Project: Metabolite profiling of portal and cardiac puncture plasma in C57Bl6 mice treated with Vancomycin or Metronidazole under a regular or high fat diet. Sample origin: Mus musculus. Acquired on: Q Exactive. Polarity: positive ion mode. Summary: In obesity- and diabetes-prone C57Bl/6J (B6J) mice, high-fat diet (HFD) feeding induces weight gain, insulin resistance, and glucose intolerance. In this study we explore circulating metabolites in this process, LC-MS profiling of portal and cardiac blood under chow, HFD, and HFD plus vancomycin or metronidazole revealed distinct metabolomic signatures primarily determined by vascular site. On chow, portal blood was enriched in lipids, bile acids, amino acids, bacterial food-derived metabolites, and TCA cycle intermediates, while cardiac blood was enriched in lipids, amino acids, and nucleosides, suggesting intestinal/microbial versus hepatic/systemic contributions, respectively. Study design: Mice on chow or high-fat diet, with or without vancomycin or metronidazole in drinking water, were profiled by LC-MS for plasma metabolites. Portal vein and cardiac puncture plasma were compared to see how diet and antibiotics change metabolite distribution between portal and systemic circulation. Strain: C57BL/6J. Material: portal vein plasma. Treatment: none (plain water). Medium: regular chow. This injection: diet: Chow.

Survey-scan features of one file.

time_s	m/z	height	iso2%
112	272.147	3.9e5	-
112	431.225	3.9e5	-
112	257.155	3.3e5	-
112	347.313	3.3e5	-
112	452.246	3.0e5	-
112	466.262	2.9e5	-
112	286.199	2.9e5	-
112	239.126	2.4e6	-
112	118.064	1.1e6	-
112	190.106	1.0e6	-
112	181.085	8.6e5	-
112	270.176	7.8e5	-
112	127.075	7.4e5	-
112	111.043	7.1e5	-
112	115.038	4.7e5	-
112	406.204	3.8e5	-
112	519.313	3.7e5	-
112	354.334	3.0e5	-
113	205.121	9.7e5	-
113	163.074	8.7e5	-
113	442.202	4.4e5	-
113	212.090	4.3e5	-
113	85.027	4.0e5	-
113	380.189	3.5e5	-
113	487.287	3.4e5	-
113	141.054	3.5e6	-
113	248.147	2.8e6	-
113	113.059	2.3e6	-
113	183.101	1.5e6	-
113	501.302	7.2e5	-
113	251.162	6.3e5	-
113	350.324	6.3e5	-
113	226.106	6.1e5	-
113	740.544	5.9e5	-
113	459.256	5.9e5	-
113	256.116	5.3e5	-
113	323.083	4.1e5	-
113	344.277	3.0e5	-
113	285.167	3.6e6	-
113	244.153	3.1e6	-
113	315.131	2.7e6	-
113	81.069	1.3e6	-
113	165.090	6.7e5	-
113	71.794	5.4e5	-
113	331.172	5.0e5	-
113	483.292	3.9e5	-
113	282.028	3.7e5	-
113	450.376	2.9e5	-
114	167.069	1.8e6	-
114	149.059	1.5e6	-
114	203.090	1.3e6	-
114	121.064	1.1e6	-
114	361.173	6.4e5	-
114	352.318	6.1e5	-
114	219.121	5.9e5	-
114	358.145	5.3e5	-
114	492.210	5.3e5	-
114	267.118	3.1e6	-
114	158.153	1.5e6	-
114	336.308	1.3e6	-
114	261.204	9.2e5	-
114	258.205	6.8e5	-
114	142.094	6.5e5	-
114	249.204	6.5e5	-
114	595.250	5.7e5	-
114	255.121	5.6e5	-
114	100.075	4.1e5	-
114	599.245	3.8e5	-
114	401.250	3.8e5	-
114	232.153	1.6e6	-
114	209.077	1.3e6	-
114	313.160	1.2e6	-
114	283.092	1.1e6	-
114	422.344	1.0e6	-
114	319.282	8.9e5	-
114	286.171	8.7e5	-
114	311.123	7.1e5	-
114	345.224	6.0e5	-
114	316.135	5.9e5	-
114	317.157	3.4e5	-
114	95.085	3.6e6	-
114	105.069	1.8e6	-
114	118.064	1.6e6	-
114	81.069	1.5e6	-
114	125.059	1.2e6	-
114	79.054	8.4e5	-
114	97.064	8.1e5	-
114	210.111	5.4e5	-
114	647.152	5.0e5	-
114	441.245	4.9e5	-
114	627.239	4.6e5	-
114	85.027	4.5e5	-
114	640.052	4.0e5	-
115	394.313	1.9e6	-
115	237.147	1.2e6	-
115	149.095	6.7e5	-
115	377.286	5.8e5	-
115	233.109	4.6e5	-
115	101.023	4.4e5	-
115	414.318	4.4e5	-
115	224.036	4.3e5	-
115	346.165	4.2e5	-
115	127.111	2.1e5	-
115	137.059	2.4e6	-
115	432.182	2.3e6	-
115	414.171	1.9e6	-
115	133.064	9.9e5	-
115	191.106	9.7e5	-
115	366.282	6.7e5	-
115	233.173	4.8e5	-
115	259.171	4.1e5	-
115	615.427	3.4e6	-
115	294.189	2.1e6	-
115	389.151	2.0e6	-
115	255.111	1.6e6	-
115	257.137	1.3e6	-
115	366.319	1.2e6	-
115	380.334	1.1e6	-
115	708.445	7.8e5	-
115	410.309	7.6e5	-
115	247.189	7.4e5	-
115	394.350	6.8e5	-
115	512.376	6.4e5	-
115	299.145	5.9e5	-
115	408.365	5.8e5	-
115	784.571	5.3e5	-
115	556.402	4.2e5	-
115	160.011	3.9e5	-
115	164.106	3.8e5	-
115	253.103	3.8e5	-
115	200.091	3.3e5	-
115	131.085	2.2e5	-
115	402.085	3.5e6	-
115	438.339	2.6e6	-
115	234.132	2.5e6	-
115	289.162	2.4e6	-
115	263.147	1.4e6	-
115	410.344	1.4e6	-
115	253.118	1.3e6	-
115	668.454	1.1e6	-
115	379.302	1.1e6	-
115	454.335	9.3e5	-
115	386.140	8.9e5	-
115	303.178	8.6e5	-
115	215.163	6.7e5	-
115	438.376	5.0e5	-
115	538.428	4.8e5	-
115	343.186	3.5e5	-
116	482.366	3.4e6	-
116	301.116	2.2e6	-
116	333.142	2.0e6	-
116	220.117	1.9e6	-
116	410.323	1.6e6	-
116	280.173	1.5e6	-
116	498.285	1.3e6	-
116	510.397	1.3e6	-
116	480.275	1.3e6	-
116	226.179	1.2e6	-
116	466.371	1.1e6	-
116	554.422	1.1e6	-
116	205.106	8.6e5	-
116	150.090	8.0e5	-
116	454.371	7.6e5	-
116	382.277	6.5e5	-
116	306.189	5.7e5	-
116	363.217	4.9e5	-
116	242.210	4.9e5	-
116	349.292	4.7e5	-
116	172.169	4.2e5	-
116	755.552	4.1e5	-
116	198.075	3.9e5	-
116	511.346	3.4e5	-
116	109.101	3.3e5	-
116	700.566	3.3e5	-
116	132.101	2.8e5	-
116	347.158	2.6e5	-
116	353.245	3.2e6	-
116	526.392	2.8e6	-
116	357.276	2.7e6	-
116	214.179	2.7e6	-
116	76.272	2.1e6	-
116	371.255	1.9e6	-
116	244.189	1.6e6	-
116	139.075	1.3e6	-
116	181.025	1.2e6	-
116	76.271	1.2e6	-
116	342.064	8.8e5	-
116	361.137	8.8e5	-
116	167.106	8.2e5	-
116	198.051	7.9e5	-
116	570.417	7.7e5	-
116	76.384	7.0e5	-
116	344.094	5.9e5	-
116	193.158	5.5e5	-
116	498.360	5.5e5	-
116	370.059	4.9e5	-
116	256.189	4.7e5	-
116	166.085	4.6e5	-
116	559.170	4.6e5	-
116	333.261	4.5e5	-
116	338.288	4.4e5	-
116	382.313	4.3e5	-
116	484.381	4.0e5	-
116	405.261	3.9e5	-
116	275.147	3.9e5	-
116	390.155	3.8e5	-
116	111.080	3.5e5	-
116	338.251	3.5e5	-
116	270.205	3.5e5	-
116	626.478	3.4e5	-
116	175.147	3.4e5	-
116	278.158	3.4e5	-
116	76.382	3.4e5	-
116	143.106	3.4e5	-
116	458.308	3.0e5	-
116	543.372	2.9e5	-
116	197.153	2.8e5	-
116	216.195	2.8e5	-
116	316.246	2.6e5	-
116	738.526	2.1e5	-
116	355.260	2.6e6	-
116	163.132	1.9e6	-
116	173.116	1.5e6	-
116	302.230	1.1e6	-
116	232.042	7.9e5	-
116	258.058	7.2e5	-
116	598.448	6.0e5	-
116	190.143	5.9e5	-
116	211.168	5.2e5	-
116	219.158	4.8e5	-
116	429.258	4.0e5	-
116	201.147	3.5e5	-
116	182.117	3.2e5	-
116	115.075	3.2e5	-
116	380.306	2.6e5	-
116	107.070	2.3e5	-
116	200.164	2.2e5	-
116	685.125	2.2e5	-
116	455.339	2.1e5	-
116	391.281	2.5e6	-
116	246.058	1.4e6	-
116	288.215	1.0e6	-
116	71.085	6.6e5	-
116	216.158	3.9e5	-
116	431.274	3.6e5	-
116	101.059	3.4e5	-
116	131.533	2.9e5	-
116	129.090	2.3e5	-
116	266.158	2.2e5	-
117	247.053	4.0e5	-
117	84.080	3.9e5	-
117	347.219	2.4e5	-
117	683.127	6.3e5	-
117	646.145	2.6e5	-
117	202.143	2.5e5	-
117	89.059	2.4e5	-
117	158.026	1.4e6	-
117	83.060	1.0e6	-
117	274.199	7.8e5	-
117	262.178	3.7e5	-
117	230.145	3.5e5	-
117	223.987	2.8e5	-
118	87.080	8.3e5	-
118	682.121	8.2e5	-
118	261.131	6.8e5	-
118	269.184	5.8e5	-
118	283.173	4.0e5	-
118	344.225	3.8e5	-
118	332.329	2.8e5	-
118	684.119	2.5e5	-
118	184.132	2.1e5	-
118	207.158	1.8e6	-
118	286.210	9.5e5	-
118	105.090	8.4e5	-
118	242.173	3.8e5	-
118	131.106	2.8e5	-
118	224.184	2.6e5	-
118	304.297	5.6e5	-
118	141.000	4.8e5	-
118	260.184	3.0e5	-
118	233.075	2.5e5	-
118	261.088	2.3e5	-
118	189.111	2.3e5	-
118	244.062	1.3e6	-
118	216.084	8.6e5	-
118	131.117	2.7e5	-
118	232.068	2.6e5	-
119	200.048	3.4e5	-
119	130.049	2.4e5	-
119	140.106	3.7e5	-
119	79.021	4.8e5	-
119	232.074	1.4e6	-
119	189.069	7.0e5	-
119	274.076	6.1e5	-
119	217.055	3.1e5	-
120	334.073	2.3e5	-
120	177.042	3.8e5	-
120	283.048	2.7e5	-
120	287.042	2.7e5	-
120	338.047	1.2e6	-
120	444.054	7.6e5	-
120	709.066	5.8e5	-
120	501.051	4.5e5	-
120	285.045	3.9e5	-
120	442.057	2.7e5	-
121	713.060	1.3e6	89
121	711.063	1.1e6	-
121	340.045	9.2e5	-
121	336.050	6.7e5	-
121	717.055	6.3e5	-
121	448.048	6.1e5	-
121	179.039	3.7e5	-
121	174.050	3.3e5	-
121	391.050	2.9e5	-
121	450.045	2.3e5	-
121	446.051	8.4e5	-
121	499.054	5.6e5	-
121	497.057	4.5e5	-
121	393.047	2.9e5	-
121	74.096	3.8e6	-
121	342.042	3.8e5	-
121	350.251	2.9e5	-
122	300.199	5.6e5	-
122	719.052	2.6e5	-
122	232.153	2.1e6	-
122	102.127	7.8e5	-
123	256.174	5.2e5	-
123	74.096	2.9e6	-
123	318.225	9.6e5	-
124	478.194	3.5e5	-
125	460.266	2.3e5	-
125	171.185	2.3e5	-
125	369.349	8.1e5	-
126	130.060	4.6e5	-
130	144.981	3.1e5	-
131	250.986	2.9e5	-
131	86.096	4.2e5	-
134	225.998	6.4e5	-
135	333.188	7.5e5	-
135	350.215	2.2e5	-
135	296.183	2.4e5	-
136	417.182	2.3e5	-
137	372.125	2.7e6	4
137	371.121	4.2e5	-
137	389.151	3.7e5	-
137	253.118	3.9e5	-
137	227.087	3.6e5	-
138	291.178	1.1e6	-
138	313.160	3.4e5	-
138	336.235	3.4e5	-
138	123.080	2.9e6	-
138	248.147	7.8e5	-
138	366.318	5.4e5	-
138	344.093	3.7e5	-
138	268.152	3.3e5	-
138	172.169	2.3e5	-
138	335.276	3.8e6	3
138	301.116	3.6e6	-
138	205.106	1.9e6	-
138	150.091	1.3e6	-
138	315.131	8.8e5	-
138	261.131	8.3e5	-
138	256.225	7.0e5	-
138	380.334	6.5e5	-
138	410.323	5.7e5	-
138	466.371	4.5e5	-
138	95.085	4.1e5	-
138	152.078	3.9e5	-
138	333.261	3.8e5	-
138	278.158	3.5e5	-
138	119.085	3.3e5	-
138	258.204	2.8e5	-
138	253.141	2.8e5	-
138	211.132	2.6e5	-
138	127.075	2.5e5	-
138	297.240	2.1e5	-
139	155.106	2.8e6	-
139	438.339	2.1e6	-
139	211.168	1.5e6	-
139	193.158	1.1e6	-
139	137.095	1.0e6	-
139	190.143	9.3e5	-
139	357.276	7.4e5	-
139	386.140	7.1e5	-
139	167.106	6.0e5	-
139	175.147	5.4e5	-
139	334.145	5.2e5	-
139	338.287	4.1e5	-
139	250.176	2.8e5	-
139	109.101	2.7e5	-
139	784.570	2.6e5	-
139	218.174	2.4e5	-
139	363.217	3.2e6	5
139	273.252	1.0e6	-
139	87.080	1.0e6	-
139	410.308	9.1e5	-
139	197.153	4.2e5	-
139	164.106	4.2e5	-
139	303.178	4.1e5	-
139	179.142	3.9e5	-
